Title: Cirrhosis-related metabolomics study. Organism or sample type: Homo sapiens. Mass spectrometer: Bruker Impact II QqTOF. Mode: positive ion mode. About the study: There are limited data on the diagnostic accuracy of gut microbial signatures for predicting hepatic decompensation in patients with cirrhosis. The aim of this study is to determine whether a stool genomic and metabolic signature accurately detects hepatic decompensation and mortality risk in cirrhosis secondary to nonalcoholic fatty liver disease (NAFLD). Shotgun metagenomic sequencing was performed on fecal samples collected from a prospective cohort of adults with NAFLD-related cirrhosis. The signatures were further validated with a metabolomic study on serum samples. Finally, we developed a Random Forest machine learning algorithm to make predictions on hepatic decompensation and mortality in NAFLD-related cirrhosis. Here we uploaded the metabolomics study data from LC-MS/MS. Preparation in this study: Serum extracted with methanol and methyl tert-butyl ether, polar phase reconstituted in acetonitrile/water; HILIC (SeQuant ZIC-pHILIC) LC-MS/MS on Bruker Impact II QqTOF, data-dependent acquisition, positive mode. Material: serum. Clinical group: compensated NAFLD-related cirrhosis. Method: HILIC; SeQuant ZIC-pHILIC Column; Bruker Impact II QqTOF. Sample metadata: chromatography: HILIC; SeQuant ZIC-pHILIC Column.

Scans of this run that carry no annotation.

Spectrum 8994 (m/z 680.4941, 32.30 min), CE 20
│ m/z │ intensity │
│ 607.389 │ 20 │
│ 663.455 │ 100 │
│ 664.456 │ 45 │
│ 665.459 │ 14 │

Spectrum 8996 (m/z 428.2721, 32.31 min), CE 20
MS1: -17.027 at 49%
│ m/z │ intensity │
│ 119.085 │ 100 │
│ 135.079 │ 61 │
│ 155.008 │ 61 │
│ 313.273 │ 99 │
│ 393.241 │ 89 │
│ 415.209 │ 45 │

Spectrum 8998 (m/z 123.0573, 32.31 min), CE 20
│ m/z │ intensity │
│ 122.096 │ 100 │

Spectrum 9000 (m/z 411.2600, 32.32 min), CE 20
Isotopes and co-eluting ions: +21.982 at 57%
│ m/z │ intensity │
│ 119.084 │ 100 │

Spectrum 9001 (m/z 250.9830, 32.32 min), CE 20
│ m/z │ intensity │
│ 196.965 │ 51 │
│ 223.974 │ 100 │
│ 241.988 │ 78 │
│ 250.987 │ 49 │

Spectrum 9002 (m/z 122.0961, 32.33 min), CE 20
│ m/z │ intensity │
│ 122.095 │ 100 │

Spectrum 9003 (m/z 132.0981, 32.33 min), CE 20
│ m/z │ intensity │
│ 86.096 │ 100 │

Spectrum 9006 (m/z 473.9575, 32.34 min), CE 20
│ m/z │ intensity │
│ 464.961 │ 97 │
│ 473.960 │ 100 │

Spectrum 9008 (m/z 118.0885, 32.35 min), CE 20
│ m/z │ intensity │
│ 72.081 │ 100 │

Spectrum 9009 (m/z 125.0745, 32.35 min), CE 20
│ m/z │ intensity │
│ 125.071 │ 100 │

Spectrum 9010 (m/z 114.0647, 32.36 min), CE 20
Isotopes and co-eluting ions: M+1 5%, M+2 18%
│ m/z │ intensity │
│ 70.065 │ 100 │
│ 114.065 │ 90 │

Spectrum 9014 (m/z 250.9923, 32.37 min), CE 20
│ m/z │ intensity │
│ 196.965 │ 67 │
│ 223.976 │ 100 │
│ 241.987 │ 81 │
